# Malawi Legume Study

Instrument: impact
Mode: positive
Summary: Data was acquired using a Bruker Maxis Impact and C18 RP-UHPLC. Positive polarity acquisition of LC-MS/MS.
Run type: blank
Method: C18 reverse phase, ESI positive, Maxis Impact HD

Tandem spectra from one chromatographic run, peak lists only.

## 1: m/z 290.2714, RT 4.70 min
ion at 118.086, 85 | ion at 126.137, 63 | ion at 141.053, 76 | ion at 146.014, 63 | ion at 148.900, 73 | ion at 163.008, 69 | ion at 193.906, 82 | ion at 196.044, 60 | ion at 205.020, 73 | ion at 207.079, 76 | ion at 213.230, 60 | ion at 217.028, 69 | ion at 235.001, 88 | ion at 242.248, 278 | ion at 251.129, 63 | ion at 271.127, 63 | ion at 272.250, 91 | ion at 277.055, 63 | ion at 288.225, 66 | ion at 288.291, 69 | ion at 290.272, 1000

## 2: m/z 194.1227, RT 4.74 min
ion at 84.958, 92 | ion at 98.978, 52 | ion at 135.035, 171 | ion at 135.050, 128 | ion at 153.940, 125 | ion at 162.002, 55 | ion at 167.021, 95 | ion at 170.947, 107 | ion at 170.978, 95 | ion at 178.018, 110 | ion at 179.018, 98 | ion at 179.962, 55 | ion at 194.120, 1000

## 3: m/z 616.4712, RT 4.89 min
ion at 117.067, 474 | ion at 175.130, 719 | ion at 179.890, 491 | ion at 202.050, 526 | ion at 204.968, 649 | ion at 232.093, 701 | ion at 232.917, 474 | ion at 267.940, 824 | ion at 287.142, 544 | ion at 290.929, 930 | ion at 306.816, 491 | ion at 329.962, 491 | ion at 353.960, 842 | ion at 373.934, 526 | ion at 420.206, 526 | ion at 461.044, 597 | ion at 476.001, 1000 | ion at 477.985, 684 | ion at 524.446, 684 | ion at 534.086, 772 | ion at 540.011, 737 | ion at 556.999, 719 | ion at 568.503, 491 | ion at 584.898, 509 | ion at 585.072, 614 | ion at 587.352, 491 | ion at 599.423, 544 | ion at 607.186, 719

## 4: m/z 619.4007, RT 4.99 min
ion at 212.915, 144 | ion at 243.947, 101 | ion at 245.937, 229 | ion at 246.922, 128 | ion at 247.933, 126 | ion at 266.929, 98 | ion at 267.943, 275 | ion at 285.953, 160 | ion at 287.951, 105 | ion at 288.932, 110 | ion at 289.945, 190 | ion at 290.931, 103 | ion at 291.942, 149 | ion at 309.952, 110 | ion at 311.954, 94 | ion at 329.954, 121 | ion at 331.954, 254 | ion at 349.960, 126 | ion at 351.957, 149 | ion at 393.980, 256 | ion at 413.974, 281 | ion at 415.964, 227 | ion at 475.992, 359 | ion at 477.990, 373 | ion at 540.008, 1000 | ion at 557.944, 98 | ion at 558.012, 252 | ion at 619.403, 693

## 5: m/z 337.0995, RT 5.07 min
ion at 122.028, 37 | ion at 124.994, 80 | ion at 131.003, 30 | ion at 173.999, 45 | ion at 175.135, 41 | ion at 181.089, 36 | ion at 194.963, 46 | ion at 203.069, 39 | ion at 211.061, 41 | ion at 245.895, 55 | ion at 246.893, 43 | ion at 248.880, 37 | ion at 269.144, 36 | ion at 278.097, 30 | ion at 283.003, 46 | ion at 289.119, 71 | ion at 306.042, 43 | ion at 319.226, 32 | ion at 320.251, 41 | ion at 330.846, 36 | ion at 331.162, 36 | ion at 331.218, 82 | ion at 331.876, 36 | ion at 332.944, 50 | ion at 335.278, 32 | ion at 337.104, 1000

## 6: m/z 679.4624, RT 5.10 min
ion at 117.999, 88 | ion at 133.975, 88 | ion at 166.093, 99 | ion at 221.140, 85 | ion at 250.888, 85 | ion at 260.970, 85 | ion at 382.057, 85 | ion at 386.365, 109 | ion at 401.977, 85 | ion at 463.416, 85 | ion at 519.986, 122 | ion at 536.992, 88 | ion at 541.633, 163 | ion at 572.025, 102 | ion at 573.934, 109 | ion at 575.094, 85 | ion at 575.196, 95 | ion at 587.073, 109 | ion at 610.435, 102 | ion at 616.279, 88 | ion at 628.055, 88 | ion at 635.995, 99 | ion at 640.044, 160 | ion at 657.495, 99 | ion at 658.058, 99 | ion at 661.078, 88 | ion at 676.533, 88 | ion at 679.467, 1000

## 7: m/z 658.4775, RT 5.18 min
ion at 99.078, 86 | ion at 117.090, 1000 | ion at 135.101, 160 | ion at 157.120, 86 | ion at 175.136, 417 | ion at 176.138, 95 | ion at 201.152, 141 | ion at 207.100, 98 | ion at 233.175, 411 | ion at 237.992, 98 | ion at 243.069, 83 | ion at 260.042, 86 | ion at 263.078, 98 | ion at 291.217, 89 | ion at 292.211, 135 | ion at 293.953, 104 | ion at 314.379, 98 | ion at 349.251, 166 | ion at 411.966, 92 | ion at 425.310, 83 | ion at 493.415, 89 | ion at 507.281, 86 | ion at 511.261, 98 | ion at 511.827, 101 | ion at 553.505, 110 | ion at 579.518, 135 | ion at 596.823, 101 | ion at 658.482, 248

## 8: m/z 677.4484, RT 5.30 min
ion at 129.093, 91 | ion at 160.134, 118 | ion at 187.084, 84 | ion at 254.831, 77 | ion at 255.009, 77 | ion at 272.135, 94 | ion at 296.962, 118 | ion at 339.230, 88 | ion at 354.902, 98 | ion at 365.170, 91 | ion at 371.014, 84 | ion at 384.867, 81 | ion at 454.681, 81 | ion at 470.995, 94 | ion at 490.984, 84 | ion at 495.086, 81 | ion at 516.937, 77 | ion at 538.522, 185 | ion at 561.428, 101 | ion at 601.852, 108 | ion at 606.516, 108 | ion at 615.546, 104 | ion at 624.549, 104 | ion at 639.046, 84 | ion at 645.365, 104 | ion at 674.029, 88 | ion at 675.194, 81 | ion at 677.440, 1000

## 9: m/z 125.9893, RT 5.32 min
ion at 84.959, 1000 | ion at 88.022, 56 | ion at 100.976, 78 | ion at 102.968, 50 | ion at 109.029, 62 | ion at 120.982, 121

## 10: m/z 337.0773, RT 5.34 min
ion at 89.062, 168 | ion at 112.998, 168 | ion at 159.014, 212 | ion at 175.035, 146 | ion at 186.971, 299 | ion at 190.030, 321 | ion at 190.970, 175 | ion at 204.047, 234 | ion at 229.081, 161 | ion at 229.111, 153 | ion at 229.145, 139 | ion at 231.100, 197 | ion at 248.951, 270 | ion at 275.067, 438 | ion at 277.081, 234 | ion at 284.916, 190 | ion at 286.066, 168 | ion at 294.164, 190 | ion at 294.978, 204 | ion at 304.972, 212 | ion at 308.113, 241 | ion at 310.915, 234 | ion at 310.946, 153 | ion at 319.202, 234 | ion at 320.186, 197 | ion at 330.924, 241 | ion at 335.212, 372 | ion at 337.077, 1000

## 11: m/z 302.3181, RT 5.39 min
ion at 88.070, 744 | ion at 105.048, 795 | ion at 106.088, 744 | ion at 110.979, 436 | ion at 125.988, 513 | ion at 147.009, 821 | ion at 152.989, 616 | ion at 162.045, 564 | ion at 185.041, 641 | ion at 186.970, 718 | ion at 201.041, 693 | ion at 205.035, 462 | ion at 208.941, 590 | ion at 222.036, 821 | ion at 238.869, 539 | ion at 248.968, 821 | ion at 249.091, 1000 | ion at 250.957, 410 | ion at 255.992, 539 | ion at 261.959, 1000 | ion at 267.947, 590 | ion at 270.985, 667 | ion at 274.807, 513 | ion at 278.192, 590 | ion at 291.007, 462 | ion at 299.019, 795

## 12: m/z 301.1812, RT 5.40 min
ion at 84.959, 1000 | ion at 118.923, 478 | ion at 156.021, 328 | ion at 157.903, 492 | ion at 203.083, 403 | ion at 235.050, 507 | ion at 237.906, 313 | ion at 237.931, 358 | ion at 240.275, 313 | ion at 245.978, 313 | ion at 249.989, 254 | ion at 259.014, 403 | ion at 270.915, 403 | ion at 278.919, 433 | ion at 279.080, 299 | ion at 284.293, 448 | ion at 292.023, 254 | ion at 297.107, 358 | ion at 301.178, 761
